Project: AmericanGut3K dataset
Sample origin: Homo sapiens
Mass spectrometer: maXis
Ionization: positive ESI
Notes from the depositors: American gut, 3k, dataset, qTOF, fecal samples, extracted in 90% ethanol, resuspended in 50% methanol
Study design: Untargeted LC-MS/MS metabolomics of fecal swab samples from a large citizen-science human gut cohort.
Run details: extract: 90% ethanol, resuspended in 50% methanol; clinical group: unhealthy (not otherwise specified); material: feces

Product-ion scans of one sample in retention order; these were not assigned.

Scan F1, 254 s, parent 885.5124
<pre>
885.5129:1.00
343.1659:0.33
883.4910:0.32
635.3490:0.27
760.4299:0.21
761.4338:0.11
509.2533:0.10
636.3392:0.08
510.2603:0.08
633.3281:0.07
</pre>

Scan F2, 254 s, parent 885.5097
<pre>
885.5121:1.00
883.4891:0.34
760.4290:0.23
635.3459:0.21
343.1674:0.20
761.4332:0.18
510.2581:0.14
636.3502:0.09
561.3128:0.07
376.2009:0.06
</pre>

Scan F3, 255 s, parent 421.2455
<pre>
421.2438:1.00
403.2279:0.15
368.1931:0.13
343.2228:0.12
419.2947:0.08
197.1303:0.07
342.2176:0.06
280.9186:0.06
211.1506:0.06
283.1614:0.06
</pre>

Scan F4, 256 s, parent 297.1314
<pre>
297.1340:1.00
95.0836:0.12
295.1490:0.11
235.1305:0.10
153.1271:0.07
159.0632:0.06
215.1252:0.06
285.0944:0.06
139.0769:0.05
238.1144:0.05
</pre>

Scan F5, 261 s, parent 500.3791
<pre>
483.3583:1.00
117.0924:0.88
175.1319:0.68
233.1734:0.47
291.2160:0.28
484.3633:0.24
129.0723:0.14
497.1938:0.14
251.1801:0.13
497.2428:0.12
</pre>

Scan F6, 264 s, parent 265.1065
<pre>
265.1057:1.00
173.1350:0.11
86.0708:0.07
203.0830:0.07
89.0592:0.07
115.1126:0.07
91.0520:0.06
249.1668:0.06
262.1543:0.06
196.1376:0.06
</pre>

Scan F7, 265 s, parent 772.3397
<pre>
385.0902:1.00
772.3425:0.62
429.1143:0.25
359.0763:0.16
89.0649:0.15
386.0911:0.14
193.0509:0.13
756.3177:0.12
431.1317:0.12
481.1966:0.12
</pre>

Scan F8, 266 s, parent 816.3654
<pre>
385.0931:1.00
816.3724:0.91
429.1176:0.51
193.0496:0.41
133.0882:0.34
430.1142:0.25
386.0944:0.17
473.1349:0.13
269.1591:0.12
282.1063:0.12
</pre>

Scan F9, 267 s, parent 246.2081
<pre>
184.1706:1.00
246.2043:0.21
185.1763:0.18
156.1715:0.16
218.2086:0.10
219.2204:0.08
228.2208:0.07
205.1026:0.06
202.9978:0.05
229.1011:0.05
</pre>

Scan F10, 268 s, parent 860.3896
<pre>
860.3898:1.00
385.0934:0.85
386.0941:0.49
429.1174:0.39
193.0469:0.29
843.3569:0.18
387.0956:0.17
517.1717:0.16
89.0563:0.15
359.0755:0.15
</pre>

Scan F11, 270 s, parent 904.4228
<pre>
385.0963:1.00
904.4229:0.73
429.1140:0.36
473.1357:0.34
430.1264:0.21
287.1766:0.20
297.0454:0.20
386.0996:0.20
313.0740:0.19
827.0567:0.18
</pre>

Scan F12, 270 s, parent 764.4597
<pre>
764.4619:1.00
258.1629:0.14
762.4468:0.14
275.1798:0.13
343.1666:0.09
512.2848:0.07
593.3329:0.06
544.3536:0.06
259.1644:0.06
272.1782:0.06
</pre>

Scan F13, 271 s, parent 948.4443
<pre>
948.4468:1.00
385.0931:0.53
386.0940:0.23
429.1237:0.22
945.4679:0.22
473.1532:0.16
940.1890:0.16
387.8781:0.15
945.8408:0.14
195.1215:0.14
</pre>

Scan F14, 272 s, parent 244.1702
<pre>
244.1717:1.00
159.0703:0.11
172.0738:0.05
231.1109:0.05
213.1044:0.04
160.0818:0.04
167.0733:0.04
195.0020:0.04
131.0821:0.03
203.0858:0.03
</pre>

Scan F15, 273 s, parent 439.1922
<pre>
439.1918:1.00
136.1170:0.14
219.0631:0.13
173.1032:0.12
379.1746:0.12
437.2666:0.11
428.2125:0.11
249.1506:0.10
376.1545:0.10
437.2425:0.10
</pre>

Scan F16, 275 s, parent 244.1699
<pre>
244.1723:1.00
159.0686:0.27
172.0760:0.11
184.1735:0.04
81.0332:0.04
155.0436:0.04
153.0696:0.03
210.0840:0.03
213.9688:0.03
113.0571:0.03
</pre>

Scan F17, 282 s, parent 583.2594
<pre>
583.2508:1.00
297.1223:0.75
299.1320:0.43
298.1241:0.26
274.1053:0.16
346.2099:0.14
356.2365:0.13
562.5930:0.13
253.1305:0.13
306.1623:0.13
</pre>

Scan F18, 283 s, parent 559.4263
<pre>
541.3964:1.00
557.2950:0.95
117.0920:0.77
233.1790:0.46
175.1296:0.33
542.3857:0.23
559.4195:0.22
177.1361:0.16
301.1523:0.13
104.1193:0.13
</pre>

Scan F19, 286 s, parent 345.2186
<pre>
345.2193:1.00
285.1964:0.55
172.0390:0.22
327.2154:0.14
191.0490:0.10
326.1460:0.10
175.0884:0.09
198.0851:0.09
201.0613:0.09
219.0705:0.09
</pre>

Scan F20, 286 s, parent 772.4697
<pre>
215.1287:1.00
772.4714:0.53
197.1233:0.13
216.1320:0.13
198.9047:0.10
153.0898:0.10
303.1909:0.09
769.2916:0.09
155.0699:0.09
686.3742:0.09
</pre>

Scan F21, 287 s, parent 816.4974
<pre>
215.1287:1.00
816.5091:0.18
303.1746:0.12
252.1564:0.09
302.0856:0.09
645.0181:0.09
257.7247:0.09
690.1994:0.09
197.1290:0.08
401.1600:0.08
</pre>

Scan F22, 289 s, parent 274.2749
<pre>
274.2756:1.00
272.2608:0.07
256.2578:0.05
233.0327:0.04
116.0688:0.04
173.0766:0.04
191.0365:0.04
171.0577:0.03
88.0781:0.03
135.0445:0.03
</pre>

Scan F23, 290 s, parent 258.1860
<pre>
258.1889:1.00
86.0577:0.09
173.0885:0.09
159.0704:0.09
223.0486:0.09
242.2452:0.07
251.1593:0.07
86.0966:0.06
205.0985:0.06
225.9968:0.06
</pre>

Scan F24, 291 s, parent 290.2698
<pre>
290.2708:1.00
242.2475:0.36
118.0885:0.07
243.2501:0.07
149.0583:0.06
227.2156:0.06
135.0480:0.06
211.1681:0.05
245.1370:0.05
122.0865:0.05
</pre>

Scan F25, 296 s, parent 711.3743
<pre>
461.2114:1.00
586.2964:0.96
711.3754:0.76
587.2911:0.56
459.1966:0.27
401.1866:0.22
413.2615:0.20
462.2012:0.17
443.2102:0.16
652.2432:0.16
</pre>

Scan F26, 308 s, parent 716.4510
<pre>
328.1885:1.00
411.2518:0.31
329.1906:0.25
371.2575:0.22
411.2019:0.16
306.2068:0.15
89.0611:0.08
406.2948:0.08
713.3325:0.07
133.0862:0.07
</pre>

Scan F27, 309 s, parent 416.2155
<pre>
119.0858:1.00
135.0813:0.14
120.0884:0.11
</pre>

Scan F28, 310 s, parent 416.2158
<pre>
119.0857:1.00
135.0813:0.19
120.0889:0.11
107.0855:0.03
</pre>

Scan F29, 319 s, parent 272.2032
<pre>
272.2018:1.00
159.0789:0.09
244.2289:0.09
159.0576:0.08
186.0878:0.07
173.0634:0.06
184.0764:0.06
123.1156:0.06
173.1349:0.05
175.0973:0.05
</pre>

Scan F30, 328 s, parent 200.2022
<pre>
200.2017:1.00
165.0926:0.07
</pre>

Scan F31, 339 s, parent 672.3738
<pre>
669.3101:1.00
670.3145:0.66
349.1826:0.44
162.0753:0.33
672.3720:0.28
339.2917:0.25
609.2826:0.19
350.1852:0.13
367.1898:0.13
549.2696:0.11
</pre>

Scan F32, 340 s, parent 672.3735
<pre>
669.3098:1.00
670.3157:0.52
349.1883:0.45
339.2922:0.38
609.2939:0.38
162.0781:0.33
672.3649:0.33
344.2237:0.32
549.2692:0.30
177.1109:0.18
</pre>

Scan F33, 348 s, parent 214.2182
<pre>
214.2179:1.00
102.0934:0.08
85.1000:0.06
154.1174:0.05
88.0722:0.04
165.1618:0.04
125.0962:0.04
</pre>

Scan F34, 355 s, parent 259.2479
<pre>
230.2478:1.00
240.2326:0.38
259.2443:0.27
231.2515:0.09
241.2357:0.06
85.1011:0.04
240.2635:0.03
212.2376:0.03
</pre>

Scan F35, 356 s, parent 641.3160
<pre>
641.3120:1.00
297.2421:0.29
133.0844:0.21
129.0696:0.20
145.0988:0.18
581.2986:0.16
638.3809:0.14
639.4308:0.14
385.1861:0.14
521.2816:0.12
</pre>

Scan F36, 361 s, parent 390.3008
<pre>
193.1251:1.00
372.2733:0.90
236.1825:0.79
163.1487:0.73
201.1680:0.70
336.2756:0.69
149.1308:0.68
354.2737:0.65
228.1714:0.59
195.1359:0.56
</pre>

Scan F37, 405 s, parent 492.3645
<pre>
89.0594:1.00
133.0849:0.43
233.2241:0.42
177.1107:0.42
484.3504:0.41
486.3259:0.34
395.2293:0.27
353.2668:0.24
483.8535:0.22
221.1414:0.22
</pre>

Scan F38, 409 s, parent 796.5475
<pre>
796.5484:1.00
792.5927:0.08
793.6050:0.03
89.0592:0.03
794.5650:0.02
794.5150:0.02
793.4990:0.02
255.2339:0.02
133.0873:0.01
247.2051:0.01
</pre>

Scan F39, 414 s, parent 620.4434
<pre>
620.4437:1.00
540.0031:0.10
245.9365:0.06
477.9952:0.06
475.9917:0.06
393.9695:0.06
558.0172:0.05
617.3823:0.05
243.9407:0.04
413.9792:0.04
</pre>

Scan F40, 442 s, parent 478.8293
<pre>
283.2623:1.00
89.0607:0.45
284.2639:0.28
177.1108:0.17
133.0845:0.17
362.2210:0.14
283.1717:0.11
351.7186:0.09
385.2599:0.08
166.0925:0.08
</pre>

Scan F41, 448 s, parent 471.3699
<pre>
469.3180:1.00
123.1172:0.55
284.2712:0.43
312.7338:0.33
340.7740:0.33
220.1351:0.31
469.3569:0.29
309.2747:0.28
414.8760:0.27
191.1777:0.26
</pre>

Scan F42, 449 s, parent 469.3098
<pre>
469.3121:1.00
450.3946:0.14
467.3060:0.13
283.2607:0.07
165.0910:0.05
177.1159:0.05
89.0589:0.05
285.2706:0.05
133.0971:0.04
138.1367:0.04
</pre>

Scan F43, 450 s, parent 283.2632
<pre>
283.2652:1.00
83.9109:0.03
241.2595:0.03
242.2808:0.03
217.1297:0.02
165.0650:0.02
247.2369:0.02
</pre>

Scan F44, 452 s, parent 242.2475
<pre>
242.2474:1.00
127.1484:0.13
</pre>

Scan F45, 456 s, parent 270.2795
<pre>
270.2814:1.00
85.0994:0.03
203.0954:0.03
121.1006:0.02
106.0761:0.02
233.1511:0.02
153.0613:0.02
229.7988:0.02
235.2091:0.01
</pre>

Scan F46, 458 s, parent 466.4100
<pre>
449.3864:1.00
239.1523:0.29
89.0601:0.29
450.3865:0.23
133.0870:0.17
177.1083:0.06
299.2946:0.05
466.4084:0.05
451.3936:0.04
343.3300:0.04
</pre>

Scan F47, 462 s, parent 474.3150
<pre>
471.3660:1.00
472.3676:0.56
309.2787:0.15
474.3163:0.14
133.0874:0.10
283.2687:0.07
164.1086:0.05
144.0859:0.05
175.1388:0.04
459.3726:0.04
</pre>

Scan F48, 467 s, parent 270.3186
<pre>
270.3187:1.00
270.2788:0.48
269.2704:0.12
</pre>

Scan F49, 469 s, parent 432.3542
<pre>
414.3481:1.00
151.0748:0.49
415.3529:0.28
150.0689:0.26
193.1903:0.21
152.0776:0.20
168.0710:0.20
249.2069:0.18
205.1199:0.17
149.0970:0.15
</pre>

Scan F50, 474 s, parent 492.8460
<pre>
311.2950:1.00
297.2835:0.32
89.0589:0.24
312.3019:0.12
133.0918:0.12
177.1156:0.07
417.7886:0.06
90.0569:0.06
365.2325:0.06
399.2390:0.06
</pre>

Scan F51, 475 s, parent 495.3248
<pre>
311.2941:1.00
495.3246:0.86
312.2991:0.27
89.0591:0.19
133.0849:0.18
177.1122:0.12
221.1399:0.08
484.3258:0.05
313.3076:0.05
239.1506:0.04
</pre>

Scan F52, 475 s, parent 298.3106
<pre>
298.3124:1.00
256.2673:0.49
97.1027:0.11
277.1557:0.06
264.2430:0.05
296.3078:0.05
223.0274:0.04
107.0784:0.04
257.2679:0.04
128.1010:0.04
</pre>

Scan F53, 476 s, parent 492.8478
<pre>
311.2948:1.00
312.2996:0.36
177.1112:0.15
133.0854:0.15
297.2820:0.14
377.2365:0.14
267.2747:0.13
85.1049:0.12
135.0939:0.11
98.9877:0.10
</pre>

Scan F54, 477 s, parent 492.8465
<pre>
311.2908:1.00
272.1968:0.20
133.0849:0.13
310.9537:0.09
245.1962:0.08
373.3476:0.08
177.1108:0.08
484.8320:0.08
312.3014:0.07
131.0927:0.07
</pre>

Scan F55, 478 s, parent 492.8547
<pre>
312.3010:1.00
311.2897:0.92
415.2342:0.72
250.1905:0.69
175.1327:0.61
297.2801:0.59
428.3688:0.58
301.7219:0.55
351.2029:0.55
484.3369:0.52
</pre>

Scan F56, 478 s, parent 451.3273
<pre>
311.2933:1.00
89.0615:0.50
133.0856:0.38
98.9827:0.34
183.1753:0.25
449.3530:0.19
283.1628:0.17
97.1024:0.15
177.1131:0.15
312.2997:0.13
</pre>

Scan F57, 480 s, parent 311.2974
<pre>
311.2944:1.00
110.0574:0.09
208.9265:0.08
270.2877:0.08
295.3279:0.08
88.0657:0.07
309.7167:0.07
308.6897:0.07
179.1783:0.06
220.8826:0.06
</pre>

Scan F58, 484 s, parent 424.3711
<pre>
154.1228:1.00
155.1252:0.22
161.0980:0.07
363.2741:0.06
173.9979:0.05
310.3155:0.05
409.3872:0.05
98.9848:0.05
183.9904:0.05
235.0935:0.05
</pre>

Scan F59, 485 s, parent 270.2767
<pre>
85.0991:1.00
243.8517:0.98
243.2013:0.47
173.1189:0.35
252.2745:0.35
</pre>

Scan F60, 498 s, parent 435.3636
<pre>
98.9846:1.00
433.3006:0.31
311.2950:0.17
116.9955:0.17
418.3603:0.12
154.1252:0.11
372.3678:0.10
376.3521:0.09
229.0034:0.08
198.9924:0.07
</pre>
